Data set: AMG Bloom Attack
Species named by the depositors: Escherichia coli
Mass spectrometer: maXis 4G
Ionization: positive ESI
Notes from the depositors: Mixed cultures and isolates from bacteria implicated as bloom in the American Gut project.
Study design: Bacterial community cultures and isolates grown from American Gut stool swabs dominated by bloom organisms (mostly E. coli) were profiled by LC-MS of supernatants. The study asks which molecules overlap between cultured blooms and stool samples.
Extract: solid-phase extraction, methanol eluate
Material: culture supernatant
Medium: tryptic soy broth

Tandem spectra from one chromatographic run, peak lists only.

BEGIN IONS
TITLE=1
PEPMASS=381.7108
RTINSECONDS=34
136.0758 100
129.1019 28
215.1401 21
181.0972 16
91.0537 14
240.1343 11
119.0492 10
239.1502 10
84.0802 10
147.0439 9
137.0787 9
84.0443 9
343.2340 6
292.1286 6
129.0658 5
367.2091 4
101.0707 4
381.7096 4
291.1729 4
373.1973 3
300.1780 3
257.1614 3
364.6856 3
216.1434 2
128.0815 2
368.1926 2
275.1027 2
END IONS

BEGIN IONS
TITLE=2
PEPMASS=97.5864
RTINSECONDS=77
94.0554 100
94.0754 78
96.0442 72
END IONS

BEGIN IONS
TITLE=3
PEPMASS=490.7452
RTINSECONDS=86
360.6877 100
361.1888 36
116.0706 12
110.0712 10
129.1022 9
361.6906 9
229.1544 4
244.1294 4
261.1234 3
176.1177 3
84.0808 3
245.1286 3
341.1816 2
303.1576 2
226.1176 2
289.1586 2
END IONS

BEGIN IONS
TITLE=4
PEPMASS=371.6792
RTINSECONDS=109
136.0760 100
320.1738 14
275.1516 9
137.0802 8
157.1079 8
239.1045 8
86.0983 8
292.1804 7
119.0488 7
144.0829 7
252.1404 6
199.1806 5
209.1161 5
112.0867 5
195.1155 5
110.0716 5
91.0540 5
233.1306 4
76.0382 4
230.1312 4
234.1229 4
151.0889 4
120.0814 3
84.0451 3
115.0873 3
138.0815 3
244.1272 3
223.1069 3
END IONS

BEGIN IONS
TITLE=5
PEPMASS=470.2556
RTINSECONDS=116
244.1297 100
181.1328 46
227.0848 14
209.1284 13
147.0763 12
199.0912 12
245.1342 11
151.0862 9
153.1382 8
123.0913 7
181.0965 6
130.0488 6
229.0983 6
452.2534 5
182.1376 5
468.2847 4
110.0679 3
86.0956 3
82.0652 3
221.1051 3
84.0797 3
163.1195 3
139.0860 3
171.0967 3
229.1499 2
128.0699 2
END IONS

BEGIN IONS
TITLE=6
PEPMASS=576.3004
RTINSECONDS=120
314.1714 100
576.2981 50
419.7194 28
217.1204 25
266.1247 22
315.1736 17
110.0711 17
245.1290 15
428.2152 15
155.0929 13
468.2457 13
235.1193 12
420.2208 11
331.1593 11
363.1775 11
573.3128 9
405.7227 8
468.7488 7
120.0808 7
226.1187 6
213.1243 6
249.0989 5
500.2356 5
350.2055 5
207.1236 4
406.2224 4
420.7231 4
101.0703 4
END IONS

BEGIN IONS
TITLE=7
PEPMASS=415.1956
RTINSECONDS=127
136.0755 100
227.1144 19
239.1033 16
407.2039 15
244.1390 11
137.0787 11
213.1232 11
282.1517 6
119.0497 6
76.0392 5
91.0542 5
273.1449 5
86.0959 5
128.1059 4
363.6797 4
354.6754 4
209.1031 4
379.2098 3
185.0976 3
157.0977 3
355.1722 3
115.0863 3
312.1886 3
287.1418 3
185.1279 3
408.2059 2
215.1347 2
222.0759 2
END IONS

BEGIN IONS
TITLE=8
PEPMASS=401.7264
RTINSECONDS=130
244.1293 100
84.0805 31
147.0763 29
299.2076 25
136.0755 17
227.1026 16
129.1022 12
396.2606 12
245.1331 11
130.0497 11
261.1238 10
233.1288 8
181.1336 7
281.1975 7
183.1492 6
200.1391 4
271.2131 4
182.1310 3
300.2097 3
282.1837 3
155.1180 3
266.1679 3
115.0868 3
84.0445 3
247.1445 3
397.2644 3
101.1070 3
101.0710 3
END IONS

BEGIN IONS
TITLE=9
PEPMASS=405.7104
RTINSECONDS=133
136.0757 100
244.1291 45
181.0966 13
129.1020 13
147.0764 12
147.0443 12
137.0786 9
119.0487 8
391.1975 8
245.1318 7
91.0541 7
292.1292 6
130.0496 6
120.0806 6
84.0809 5
405.7108 4
227.1028 4
84.0441 4
239.1498 4
240.1345 3
388.6864 3
86.0971 3
257.1597 3
270.1534 3
397.1975 3
275.1013 2
101.0711 2
END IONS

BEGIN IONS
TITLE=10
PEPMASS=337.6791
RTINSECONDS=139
244.1293 100
143.1178 73
233.1281 21
147.0763 20
130.0500 16
261.1234 16
171.1130 15
136.0755 12
227.1031 11
245.1323 8
84.0440 8
268.1657 5
144.1209 4
115.0859 3
234.1314 2
END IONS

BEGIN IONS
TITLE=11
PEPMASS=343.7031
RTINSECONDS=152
229.1548 100
214.1301 36
142.0977 35
169.1084 17
156.0949 17
112.0870 14
186.1349 12
230.1576 10
120.0805 9
311.1830 9
127.0866 9
197.1032 8
86.0965 8
155.0816 7
243.1347 6
157.1084 6
215.1350 5
183.1495 4
217.1332 4
216.1341 4
213.0885 3
230.1151 3
310.1990 3
154.0987 3
113.0717 3
185.1660 3
140.0819 2
170.1115 2
END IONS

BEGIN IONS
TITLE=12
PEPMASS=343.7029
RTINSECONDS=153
229.1549 100
142.0978 36
214.1295 36
156.0952 25
112.0870 17
169.1086 16
311.1825 13
186.1354 12
120.0807 10
230.1584 10
127.0867 10
197.1032 9
155.0812 9
86.0965 7
185.1650 6
217.1342 5
157.1092 5
215.1344 5
183.1481 5
213.1601 4
116.0694 4
216.1344 4
243.1327 3
142.1213 3
140.0814 2
154.0971 2
310.1984 2
113.0721 2
END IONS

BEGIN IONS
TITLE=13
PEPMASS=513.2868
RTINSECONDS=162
245.1140 100
171.1494 30
120.0807 15
199.1444 14
217.1342 13
246.1171 12
455.2664 12
342.1808 10
84.0441 6
195.1129 6
227.1033 5
292.1663 5
472.2935 5
126.0545 5
86.0965 4
101.0710 4
167.1178 4
456.2698 3
427.2697 3
318.1814 3
486.2713 3
209.0921 3
172.1528 3
98.0603 3
358.2124 2
355.1625 2
148.0605 2
343.1844 2
END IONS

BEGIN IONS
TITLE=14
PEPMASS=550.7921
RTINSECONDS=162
230.1138 100
136.0757 27
155.0816 18
365.2179 18
235.1443 16
217.1333 13
337.2237 13
231.1162 11
183.1491 9
213.0871 9
263.1393 9
245.1288 9
120.0804 4
360.1919 4
252.1337 4
127.0866 4
399.2028 4
366.2231 4
133.0612 3
240.1711 3
236.1472 3
137.0772 2
338.2272 2
116.0702 2
END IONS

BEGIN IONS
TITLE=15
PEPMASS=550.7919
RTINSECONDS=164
230.1138 100
136.0758 28
155.0810 18
365.2173 18
235.1445 17
337.2248 13
217.1340 12
183.1498 11
213.0879 11
231.1172 10
245.1287 9
263.1401 8
133.0603 5
252.1348 5
120.0805 5
399.2011 4
86.0960 4
127.0865 4
116.0709 4
240.1705 3
360.1933 3
137.0780 3
366.2196 3
338.2268 3
236.1483 2
218.1371 2
229.1544 2
END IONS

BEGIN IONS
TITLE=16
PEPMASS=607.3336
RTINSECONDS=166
230.1139 100
136.0752 22
155.0814 15
213.1603 13
217.1336 10
185.1654 9
183.1483 9
365.2188 8
594.3240 8
86.0960 8
231.1163 7
213.0886 7
287.1496 7
245.1303 6
120.0801 6
259.1582 6
337.2260 6
133.0611 5
376.2234 5
229.1579 4
116.0708 4
252.1372 4
211.1444 3
231.1621 3
137.0780 3
473.2744 3
240.1709 3
127.0874 3
END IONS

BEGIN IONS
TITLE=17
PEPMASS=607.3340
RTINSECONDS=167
230.1143 100
155.0808 13
231.1158 13
136.0754 12
213.1597 12
365.2192 12
259.1540 11
287.1504 10
185.1662 10
337.2246 9
217.1336 8
245.1275 8
594.3254 8
213.0873 7
183.1491 7
86.0962 6
133.0605 5
120.0804 5
376.2253 5
252.1364 4
240.1687 3
399.2020 3
231.1610 3
116.0723 3
127.0878 3
229.1528 2
592.3502 2
473.2791 2
END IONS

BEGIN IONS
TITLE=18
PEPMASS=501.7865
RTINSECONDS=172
229.1550 100
136.0755 66
383.2284 58
185.1651 49
86.0962 45
213.1599 44
399.2042 32
217.1337 28
155.0816 23
120.0806 19
286.1775 18
245.1291 16
230.1589 15
127.0860 14
384.2316 11
376.2230 9
261.1255 9
186.1682 8
183.1496 7
408.1894 6
233.1285 6
400.2063 5
137.0790 5
273.1593 5
218.1382 5
87.1000 5
473.2779 5
188.1440 4
END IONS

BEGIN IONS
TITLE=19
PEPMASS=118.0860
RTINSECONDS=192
118.0855 100
99.9957 3
END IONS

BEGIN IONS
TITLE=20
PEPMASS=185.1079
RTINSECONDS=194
185.1114 100
94.0514 39
91.0529 25
86.0943 15
173.0735 15
93.0455 14
102.9783 14
125.0702 14
156.0865 13
140.1054 12
143.0641 12
82.0656 11
157.1319 11
144.0856 10
138.9649 10
144.0487 10
167.1422 9
117.9796 8
168.0836 8
180.0141 7
142.0166 7
163.1104 6
123.0863 5
END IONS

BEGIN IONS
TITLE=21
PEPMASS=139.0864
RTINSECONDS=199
139.0884 100
121.0734 72
109.0758 27
108.0667 17
120.0660 8
98.0583 6
96.0624 5
82.0630 4
END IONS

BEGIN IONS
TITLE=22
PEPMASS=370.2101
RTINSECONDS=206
273.1346 100
178.0617 79
229.1532 67
301.1292 56
206.0559 38
274.1388 17
160.0504 16
183.1472 15
302.1308 15
211.1456 9
188.0457 8
179.0598 7
132.0529 7
242.1424 7
230.1561 6
255.1272 6
86.0974 5
231.0862 5
303.1328 5
207.0570 5
275.1343 4
227.1532 4
118.0656 3
186.1053 3
217.0702 3
187.0641 3
184.1553 3
246.1154 3
END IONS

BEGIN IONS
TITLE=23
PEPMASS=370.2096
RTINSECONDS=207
273.1354 100
178.0602 85
301.1332 65
229.1548 57
86.0966 45
302.1355 29
183.1485 21
206.0552 18
184.0769 18
160.0466 16
178.0286 15
274.1393 13
161.0545 11
318.6816 11
188.0428 11
241.1535 10
320.1128 10
303.1458 10
178.1210 10
289.0305 10
307.1340 10
321.1655 10
207.0600 9
292.7915 8
96.0888 8
135.0245 8
145.0851 8
275.1540 8
END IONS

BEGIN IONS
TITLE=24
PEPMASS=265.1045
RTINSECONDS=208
265.1069 100
120.0822 10
160.0777 6
153.0728 6
207.0853 5
92.0481 5
242.1247 5
177.0991 5
87.0641 4
91.0568 4
136.1045 4
237.1276 4
96.9369 4
119.0623 4
194.0894 4
219.1135 4
244.1404 4
195.1088 4
263.2582 4
237.0994 4
147.0328 3
END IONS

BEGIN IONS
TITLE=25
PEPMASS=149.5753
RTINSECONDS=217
121.0394 100
133.0862 64
113.0176 60
132.0432 45
118.0205 43
99.9303 40
138.0216 33
90.9040 31
END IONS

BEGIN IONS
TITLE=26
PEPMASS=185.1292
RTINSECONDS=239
185.1312 100
162.0064 22
83.0843 17
156.1624 17
162.0206 16
180.0181 16
157.1321 15
110.0886 15
161.0734 14
164.0764 13
87.0975 13
127.0198 12
157.0626 12
84.9657 11
167.1237 11
138.1017 10
143.9987 10
95.0853 10
113.9620 10
101.0589 9
165.9670 9
89.0571 8
161.9645 8
114.9549 8
107.0834 8
162.0753 8
183.0505 8
96.9705 7
END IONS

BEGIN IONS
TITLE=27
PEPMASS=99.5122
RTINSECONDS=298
97.0093 100
96.0082 24
88.5028 17
99.5112 11
END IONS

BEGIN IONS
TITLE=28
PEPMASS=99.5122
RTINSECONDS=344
97.0099 100
87.9959 19
97.0299 10
86.0203 9
79.0171 9
97.1309 5
END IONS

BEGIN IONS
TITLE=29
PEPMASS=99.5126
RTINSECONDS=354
97.0095 100
88.0047 36
98.0074 25
77.0100 22
89.0029 20
92.9472 15
END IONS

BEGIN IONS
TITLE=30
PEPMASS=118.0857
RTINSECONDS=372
118.0880 100
76.9312 13
94.9419 13
106.0142 7
END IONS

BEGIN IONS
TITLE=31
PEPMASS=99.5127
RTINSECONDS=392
97.0101 100
88.0038 24
89.0002 12
92.9497 10
79.0176 8
END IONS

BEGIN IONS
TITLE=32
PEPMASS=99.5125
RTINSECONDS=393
97.0100 100
88.0066 45
87.9912 11
74.9390 9
98.0051 8
89.0031 6
92.9469 5
END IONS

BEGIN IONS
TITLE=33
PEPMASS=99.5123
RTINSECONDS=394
97.0085 100
88.0057 22
92.9481 8
END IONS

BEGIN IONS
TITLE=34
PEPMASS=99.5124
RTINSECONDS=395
97.0103 100
88.0051 12
87.9904 8
74.9382 8
98.0058 5
END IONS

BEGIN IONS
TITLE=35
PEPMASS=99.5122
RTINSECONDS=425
97.0094 100
88.0026 30
98.0093 17
92.9476 9
74.9338 7
END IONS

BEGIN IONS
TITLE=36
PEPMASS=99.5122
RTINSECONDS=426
97.0098 100
88.0051 36
90.5042 12
99.5144 11
END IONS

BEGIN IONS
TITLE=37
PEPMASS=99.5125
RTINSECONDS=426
97.0090 100
88.0039 15
79.9985 8
98.0073 5
78.9968 5
END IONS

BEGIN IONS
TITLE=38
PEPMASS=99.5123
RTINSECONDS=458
97.0088 100
88.0046 27
93.9568 9
98.0064 6
END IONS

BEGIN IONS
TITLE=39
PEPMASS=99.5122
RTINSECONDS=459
97.0096 100
88.0038 40
98.0028 14
96.0084 8
92.9470 5
END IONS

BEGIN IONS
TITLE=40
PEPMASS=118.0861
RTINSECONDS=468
118.0878 100
94.9427 27
76.9319 26
92.9467 8
104.9322 8
END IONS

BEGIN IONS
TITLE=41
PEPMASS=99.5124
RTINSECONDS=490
97.0091 100
88.0011 25
75.9241 14
87.9843 9
END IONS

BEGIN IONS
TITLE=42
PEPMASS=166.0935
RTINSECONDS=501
120.0807 100
124.0888 79
166.0941 53
139.1208 15
125.0876 11
139.0834 9
103.0561 9
84.0466 9
107.0582 9
122.1231 7
83.0611 6
123.0800 6
121.0886 6
124.0613 6
131.0438 5
122.0830 5
94.9394 5
END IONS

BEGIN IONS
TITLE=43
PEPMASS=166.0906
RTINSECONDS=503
120.0797 100
124.0858 69
166.0884 36
84.0469 14
83.0603 10
139.1217 9
109.0773 8
125.0868 6
END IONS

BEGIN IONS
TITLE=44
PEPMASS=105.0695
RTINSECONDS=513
105.0690 100
79.0560 15
END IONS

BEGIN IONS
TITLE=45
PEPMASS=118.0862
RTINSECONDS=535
118.0844 100
94.9442 11
75.9260 8
76.9314 8
88.0034 7
112.9520 7
74.9395 6
END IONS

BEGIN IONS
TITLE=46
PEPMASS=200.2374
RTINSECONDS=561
200.2342 100
99.9483 11
144.0648 9
157.1866 9
91.9633 9
82.9456 6
141.1023 6
END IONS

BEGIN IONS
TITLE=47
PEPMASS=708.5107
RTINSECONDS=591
663.4534 100
495.2657 57
664.4551 38
439.2025 29
607.3915 21
327.0772 20
496.2716 17
383.1402 14
608.3942 14
551.3272 13
251.0455 12
708.5114 12
440.2065 10
665.4584 8
552.3266 4
328.0807 4
384.1506 3
252.0505 2
441.2014 2
END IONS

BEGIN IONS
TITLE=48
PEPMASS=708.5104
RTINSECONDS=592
663.4523 100
495.2652 44
664.4548 42
439.2025 28
607.3919 24
327.0778 18
496.2684 13
383.1402 12
551.3268 12
608.3945 10
708.5083 9
665.4549 8
440.2040 8
251.0479 6
552.3270 5
328.0841 5
497.2754 4
384.1426 4
END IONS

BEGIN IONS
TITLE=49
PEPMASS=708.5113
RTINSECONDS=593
663.4510 100
664.4559 42
495.2658 31
607.3894 22
439.2037 15
327.0748 11
665.4606 10
383.1419 10
551.3265 10
708.5097 9
608.3920 8
496.2733 7
251.0445 7
440.2061 7
328.0832 3
552.3215 3
147.1163 2
609.3965 2
384.1409 2
END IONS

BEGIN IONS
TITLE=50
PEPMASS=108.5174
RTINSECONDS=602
87.0043 100
106.0160 97
96.0091 86
97.0097 75
88.0035 32
86.0070 16
95.0122 16
105.0193 12
87.9861 8
100.0139 7
104.0177 7
107.0118 5
98.9171 5
98.8836 4
END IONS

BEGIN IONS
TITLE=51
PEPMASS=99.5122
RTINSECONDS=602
97.0088 100
88.0038 31
98.0069 11
87.0042 3
96.0110 3
78.9992 2
89.0022 2
END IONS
